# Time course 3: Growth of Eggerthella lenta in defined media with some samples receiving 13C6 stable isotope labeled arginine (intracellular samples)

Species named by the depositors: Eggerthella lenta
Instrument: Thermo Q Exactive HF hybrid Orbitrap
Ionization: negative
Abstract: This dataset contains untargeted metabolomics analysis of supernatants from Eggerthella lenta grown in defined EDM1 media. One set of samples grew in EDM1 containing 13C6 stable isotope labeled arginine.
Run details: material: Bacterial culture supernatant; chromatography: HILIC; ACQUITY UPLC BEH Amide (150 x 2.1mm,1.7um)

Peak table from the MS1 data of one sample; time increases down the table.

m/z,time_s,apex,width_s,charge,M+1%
78.9591,380,8.3e3,10,-,-
91.0196,381,5.9e4,16,-,-
132.8958,381,4.4e4,23,-,-
61.9973,381,4.3e4,8,-,-
398.7948,381,3.6e4,49,-,-
272.8831,381,1.5e4,15,-,-
146.9992,381,1.5e4,6,-,-
175.0014,381,1.4e4,29,-,-
191.9283,381,1.3e4,6,-,-
188.9418,381,9.3e3,10,-,-
124.0404,381,7.9e3,4,-,-
205.8398,381,7.8e3,6,-,-
188.8879,381,6.8e3,5,-,-
394.8912,382,1.7e4,27,-,-
146.9984,382,1.6e4,72,-,-
168.9867,382,8.5e3,8,-,-
165.0190,382,7.6e3,6,-,-
132.8736,382,2.9e4,99,-,-
189.8123,382,1.6e4,15,-,-
354.8438,382,1.2e4,47,-,-
248.9607,382,9.2e3,28,-,-
180.9191,382,7.9e3,11,-,-
452.7758,382,7.3e3,4,-,-
208.9348,383,1.4e4,30,-,-
119.9470,385,7.9e4,59,-,-
326.9036,385,5.1e4,52,-,-
189.8544,385,2.7e4,15,-,-
124.8857,385,1.3e4,49,-,-
381.9152,385,1.2e4,38,-,-
218.9636,385,1.2e4,26,-,-
233.1048,385,8.0e3,4,-,-
292.8966,385,7.6e3,10,-,-
134.9145,385,7.1e3,8,-,-
236.9010,385,7.0e3,9,-,-
408.8235,386,6.5e4,77,-,-
121.9440,386,2.8e4,25,-,-
91.0073,386,2.6e4,10,-,-
472.8343,386,2.5e4,17,-,-
189.8663,386,2.2e4,5,-,-
160.8504,386,1.3e4,9,-,-
159.0664,386,1.1e4,15,-,-
482.7900,386,1.1e4,11,-,-
154.9283,386,9.4e3,9,-,-
102.9569,387,5.5e4,45,-,-
100.9052,387,4.0e4,17,-,-
134.8608,387,2.6e4,17,-,-
238.8702,387,9.2e3,15,-,-
132.8747,388,2.5e4,4,-,-
104.9539,388,2.2e4,31,-,-
160.8498,388,1.5e4,9,-,-
162.8469,388,1.4e4,4,-,-
103.0401,388,1.1e4,12,-,-
171.8713,388,1.0e4,16,-,-
114.9899,388,8.3e3,47,-,-
90.9882,388,5.0e4,3,-,-
134.8373,388,4.4e4,3,-,-
132.8404,388,4.2e4,3,-,-
212.0169,388,2.0e4,37,-,-
117.0215,388,1.3e4,10,-,-
134.8734,388,9.7e3,3,-,-
132.8581,388,7.6e3,9,-,-
231.9396,388,7.5e3,20,-,-
316.8748,389,2.5e4,37,-,-
146.9688,389,1.5e4,9,-,-
250.8844,389,1.3e4,9,-,-
176.8175,389,1.0e4,18,-,-
112.0234,389,9.2e3,13,-,-
91.0302,389,8.5e3,32,-,-
134.8679,390,5.8e4,4,-,-
240.8556,390,1.8e4,23,-,-
384.8618,390,1.1e4,28,-,-
130.0593,390,8.9e3,10,-,-
146.9414,390,8.6e3,10,-,-
160.8031,390,2.7e4,14,-,-
61.9904,390,1.2e4,17,-,-
127.0149,390,9.0e3,23,-,-
187.8451,390,8.9e3,9,-,-
256.9208,390,8.1e3,12,-,-
157.0982,390,7.6e3,7,-,-
165.9062,390,6.9e3,4,-,-
340.8360,391,5.8e4,119,-,-
223.7984,391,2.4e4,16,-,-
187.9112,391,2.1e4,5,-,-
225.7962,391,1.5e4,11,-,-
214.8241,391,1.1e4,7,-,-
100.0405,391,9.2e3,8,-,-
240.9036,391,8.8e3,6,-,-
181.9472,391,7.5e3,5,-,-
147.0003,391,7.4e3,5,-,-
182.8967,392,8.2e4,57,-,-
123.9020,392,7.5e4,22,-,-
187.8128,392,3.8e4,10,-,-
189.8541,392,3.5e4,6,-,-
162.8001,392,3.4e4,17,-,-
331.9329,392,3.2e4,60,-,-
378.8108,392,3.0e4,10,-,-
189.8089,392,2.7e4,18,-,-
125.8999,392,2.0e4,9,-,-
89.9411,392,1.8e4,6,-,-
191.9284,392,1.6e4,5,-,-
85.0044,392,1.3e4,40,-,-
385.8332,392,1.1e4,10,-,-
306.7731,392,9.3e3,7,-,-
390.7630,392,9.1e3,8,-,-
166.0221,392,6.8e3,4,-,-
248.8873,393,3.6e4,46,-,-
385.8740,393,3.4e4,44,-,-
145.8623,393,2.8e4,36,-,-
122.9755,393,2.5e4,20,-,-
168.8756,393,2.2e4,23,-,-
165.8918,393,2.0e4,15,-,-
175.9813,393,1.4e4,6,-,-
118.0299,393,1.0e4,16,-,-
476.7381,393,1.0e4,51,-,-
132.0302,393,1.0e4,62,-,-
267.8746,393,1.0e4,11,-,-
256.9555,393,9.6e3,9,-,-
262.8542,393,9.5e3,35,-,-
318.8723,393,8.6e3,4,-,-
242.1763,393,7.2e3,4,-,-
335.8626,393,7.2e3,6,-,-
105.0193,393,6.8e3,6,-,-
94.9807,393,4.1e4,37,-,-
173.0043,393,2.9e4,47,-,-
238.8585,393,2.4e4,22,-,-
221.8007,393,1.8e4,13,-,-
189.8486,393,1.5e4,10,-,-
164.8747,393,1.1e4,26,-,-
146.9721,394,9.3e3,11,-,-
134.8377,395,4.0e4,4,-,-
132.8411,395,3.3e4,6,-,-
61.9796,395,2.8e4,13,-,-
189.8123,395,2.1e4,6,-,-
307.8965,395,1.6e4,14,-,-
240.8711,395,1.1e4,58,-,-
159.8788,395,1.0e4,12,-,-
136.0404,395,8.1e3,14,-,-
339.8386,395,5.4e4,11,-,-
160.8061,395,3.6e4,6,-,-
116.9955,395,1.6e4,23,-,-
128.0082,395,1.6e4,36,-,-
400.7922,395,1.2e4,45,-,-
164.7969,395,1.2e4,13,-,-
186.0773,395,9.1e3,9,-,-
187.9079,397,4.3e4,7,-,-
92.9280,397,4.0e4,5,-,-
174.8649,397,3.7e4,33,-,-
92.9200,397,3.3e4,48,-,-
189.9057,397,2.7e4,30,-,-
94.9252,397,2.6e4,24,-,-
268.8482,397,2.5e4,5,-,-
130.8752,397,1.9e4,31,-,-
193.8544,397,1.8e4,5,-,-
164.8754,397,1.5e4,3,-,-
117.0558,397,1.2e4,40,-,-
116.0582,397,1.1e4,95,-,-
201.8021,398,7.7e4,3,-,-
260.8162,398,6.6e4,4,-,-
229.8744,398,6.4e4,50,-,-
125.8731,398,5.4e4,4,-,-
223.8397,398,5.2e4,7,-,-
209.8340,398,5.2e4,3,-,-
184.8685,398,5.1e4,5,-,-
279.8569,398,4.3e4,13,-,-
127.8703,398,4.2e4,5,-,-
193.8157,398,4.0e4,3,-,-
186.8644,398,3.9e4,6,-,-
266.8510,398,3.9e4,4,-,-
222.8300,398,3.7e4,3,-,-
224.8271,398,3.3e4,5,-,-
220.8532,398,3.2e4,5,-,-
63.9560,398,3.1e4,3,-,-
64.4553,398,2.9e4,3,-,-
222.8427,398,2.7e4,3,-,-
220.8454,398,2.7e4,7,-,-
63.9571,398,2.6e4,3,-,-
262.8926,398,2.4e4,4,-,-
172.8426,398,2.4e4,4,-,-
217.8500,398,2.3e4,5,-,-
174.8396,398,2.1e4,4,-,-
174.8873,398,2.1e4,26,-,-
222.8504,398,2.0e4,6,-,-
181.8378,398,1.9e4,6,-,-
281.8542,398,1.8e4,15,-,-
179.8409,398,1.8e4,5,-,-
343.8284,398,1.8e4,4,-,-
320.7786,398,1.8e4,16,-,-
193.0701,398,1.7e4,18,-,-
184.8768,398,1.7e4,12,-,-
117.0421,398,1.7e4,8,-,-
345.8256,398,1.6e4,4,-,-
333.8391,398,1.3e4,4,-,-
226.8243,398,1.3e4,4,-,-
243.8817,398,1.3e4,5,-,-
242.8826,398,1.3e4,8,-,-
94.9171,398,1.2e4,42,-,-
375.8448,398,1.2e4,17,-,-
283.8174,398,1.2e4,3,-,-
78.9591,398,1.1e4,14,-,-
124.9550,398,9.4e3,8,-,-
173.0821,398,8.8e3,6,-,-
217.8656,398,8.3e4,5,-,-
232.8537,398,7.1e4,6,-,-
269.8452,398,6.0e4,8,-,-
182.8713,398,5.7e4,6,-,-
234.8508,398,5.1e4,5,-,-
239.8520,398,3.4e4,6,-,-
194.8976,398,3.2e4,9,-,-
91.0070,398,2.5e4,14,-,-
241.8490,398,2.0e4,9,-,-
227.8945,398,1.5e4,21,-,-
233.8538,398,1.3e4,5,-,-
264.8894,398,1.3e4,4,-,-
316.8014,398,1.3e4,20,-,-
338.8412,398,1.2e4,7,-,-
192.9002,399,7.7e4,13,-,-
282.8413,399,7.5e4,8,-,-
327.8594,399,6.4e4,27,-,-
196.8772,399,5.7e4,6,-,-
284.8384,399,5.3e4,6,-,-
313.8378,399,4.5e4,18,-,-
218.8766,399,3.0e4,9,-,-
263.8557,399,2.8e4,6,-,-
211.8856,399,2.5e4,33,-,-
148.9103,399,2.2e4,7,-,-
198.8743,399,2.1e4,6,-,-
61.9977,399,2.1e4,6,-,-
172.8304,399,2.0e4,9,-,-
175.8260,399,1.5e4,6,-,-
304.8621,399,1.5e4,4,-,-
403.8789,399,1.5e4,17,-,-
128.0096,399,1.3e4,8,-,-
273.9185,399,1.2e4,7,-,-
212.0204,399,1.2e4,12,-,-
203.9368,399,1.1e4,9,-,-
112.9638,399,1.0e4,15,-,-
91.0205,400,3.6e4,7,-,-
271.9215,400,3.1e4,29,-,-
393.8500,400,1.3e4,18,-,-
368.8579,400,1.3e4,11,-,-
212.1339,400,1.2e4,7,-,-
220.8732,400,1.1e4,4,-,-
233.9304,401,3.9e4,19,-,-
170.8334,401,3.1e4,13,-,-
168.8364,401,2.5e4,12,-,-
188.9419,401,1.6e4,20,-,-
257.9244,401,1.2e4,9,-,-
186.9341,401,1.1e4,13,-,-
193.9002,401,9.9e3,6,-,-
113.0083,401,9.1e3,6,-,-
229.9374,401,5.8e4,10,-,-
248.9220,401,4.9e4,12,-,-
173.9218,401,1.3e4,4,-,-
333.8962,401,1.1e4,3,-,-
221.9142,402,1.1e4,9,-,-
160.8686,402,9.6e3,13,-,-
185.9476,404,1.5e4,8,-,-
189.9213,404,1.2e4,6,-,-
190.9234,404,1.1e4,4,-,-
231.8657,404,8.3e3,8,-,-
225.8975,404,4.3e4,25,-,-
175.9246,404,3.5e4,42,-,-
277.8770,404,3.2e4,39,-,-
256.8466,404,2.8e4,14,-,-
166.8946,404,2.1e4,16,-,-
158.9391,404,1.9e4,16,-,-
128.0716,404,1.4e4,6,-,-
74.0248,404,9.2e3,3,-,-
115.9448,405,5.9e4,7,-,-
100.9534,405,4.4e4,7,-,-
100.9368,405,3.9e4,7,-,-
116.9318,405,3.6e4,5,-,-
144.9574,405,3.4e4,7,-,-
229.9012,405,2.9e4,14,-,-
137.8982,405,2.1e4,27,-,-
116.9353,405,1.6e4,6,-,-
352.8815,405,1.1e4,8,-,-
313.8056,406,1.0e4,16,-,-
158.0458,406,1.0e4,4,-,-
110.0249,406,8.7e3,7,-,-
90.9871,406,4.3e4,15,-,-
144.9160,406,3.8e4,8,-,-
319.7711,406,3.4e4,17,-,-
299.7766,406,3.4e4,7,-,-
118.9327,406,3.1e4,8,-,-
235.8278,406,2.8e4,16,-,-
362.7796,406,2.8e4,8,-,-
297.7334,406,2.6e4,12,-,-
326.8623,406,2.2e4,21,-,-
295.7367,406,1.9e4,12,-,-
101.9242,406,1.9e4,43,-,-
361.8164,406,1.8e4,17,-,-
290.8540,406,1.7e4,44,-,-
278.8285,406,1.4e4,27,-,-
319.8572,406,1.1e4,7,-,-
215.8464,406,9.8e3,5,-,-
257.8939,406,8.9e3,6,-,-
171.9319,407,5.4e4,46,-,-
214.8595,407,3.5e4,32,-,-
236.9530,407,3.2e4,35,-,-
231.8714,407,2.9e4,25,-,-
202.8577,407,2.8e4,16,-,-
120.9077,407,2.4e4,20,-,-
101.9415,407,2.3e4,11,-,-
145.9308,407,2.2e4,50,-,-
279.7674,407,1.9e4,18,-,-
174.9297,407,1.7e4,11,-,-
197.8568,407,1.5e4,15,-,-
101.9145,407,1.4e4,11,-,-
127.9421,407,1.4e4,6,-,-
333.8963,407,1.3e4,8,-,-
202.9083,407,1.2e4,11,-,-
384.7276,407,1.2e4,8,-,-
159.8925,407,1.0e4,6,-,-
309.8577,407,9.4e3,9,-,-
100.9262,408,6.0e4,14,-,-
334.8921,408,4.4e4,12,-,-
154.8689,408,4.1e4,19,-,-
241.7937,408,3.1e4,18,-,-
219.9502,408,2.3e4,23,-,-
219.8330,408,2.0e4,22,-,-
341.7190,408,1.9e4,17,-,-
310.8420,408,1.7e4,5,-,-
143.0543,408,1.3e4,40,-,-
389.8112,408,1.2e4,12,-,-
141.0016,408,1.1e4,7,-,-
277.8286,408,3.6e4,32,-,-
253.7942,408,3.4e4,14,-,-
343.8862,408,3.4e4,14,-,-
83.9309,408,3.0e4,18,-,-
345.8831,408,2.8e4,11,-,-
159.9393,408,2.7e4,15,-,-
348.8595,408,2.4e4,12,-,-
243.7906,408,2.3e4,19,-,-
255.7914,408,2.2e4,15,-,-
128.0617,408,1.8e4,24,-,-
265.9558,408,1.5e4,12,-,-
128.0381,408,1.4e4,13,-,-
118.8997,408,1.2e4,5,-,-
84.0092,408,1.2e4,3,-,-
314.8348,408,1.1e4,6,-,-
385.8335,408,1.1e4,11,-,-
163.9133,408,1.0e4,6,-,-
160.9356,409,8.3e4,47,-,-
100.9297,409,7.0e4,8,-,-
164.8976,409,5.5e4,21,-,-
235.8202,409,4.6e4,14,-,-
353.9149,409,2.7e4,15,-,-
175.9304,409,2.2e4,18,-,-
307.8812,409,2.1e4,12,-,-
318.7793,409,1.5e4,22,-,-
161.9356,409,1.4e4,13,-,-
330.8079,409,1.4e4,11,-,-
190.9337,409,1.3e4,20,-,-
164.0354,409,1.3e4,19,-,-
237.8248,409,1.3e4,13,-,-
113.9486,409,1.1e4,13,-,-
137.8919,410,6.4e4,18,-,-
245.8490,410,5.1e4,11,-,-
316.7793,410,2.5e4,18,-,-
173.9220,410,1.7e4,10,-,-
147.9470,410,1.5e4,16,-,-
329.8106,410,1.5e4,5,-,-
300.7763,410,1.3e4,5,-,-
308.7504,410,1.3e4,12,-,-
336.9129,410,1.3e4,11,-,-
162.9312,410,1.1e4,5,-,-
233.1548,410,1.1e4,16,-,-
228.8538,410,1.1e4,6,-,-
272.8203,411,2.5e4,5,-,-
116.8972,411,1.9e4,13,-,-
116.9051,412,5.4e4,14,-,-
335.9120,412,5.4e4,14,-,-
328.8104,412,4.9e4,6,-,-
128.9596,412,4.6e4,6,-,-
292.8369,412,2.5e4,24,-,-
242.8545,412,2.4e4,6,-,-
161.9031,412,2.4e4,21,-,-
116.9960,412,1.9e4,21,-,-
257.8568,412,1.9e4,34,-,-
263.8229,412,1.9e4,15,-,-
210.8212,412,1.7e4,23,-,-
173.8841,412,1.3e4,16,-,-
117.9133,412,1.2e4,4,-,-
158.0460,412,1.0e4,6,-,-
100.9302,413,7.8e4,15,-,-
121.9046,413,6.1e4,25,-,-
157.8628,413,3.5e4,18,-,-
183.9344,413,2.6e4,46,-,-
309.8569,413,2.0e4,17,-,-
151.8742,413,1.9e4,21,-,-
325.8839,413,1.8e4,13,-,-
128.0717,413,1.3e4,3,-,-
174.8397,413,1.2e4,11,-,-
236.8172,413,7.3e4,14,-,-
301.8049,413,3.1e4,21,-,-
156.8658,413,2.9e4,17,-,-
237.8174,413,2.7e4,10,-,-
321.7682,413,2.3e4,18,-,-
138.8901,413,2.2e4,25,-,-
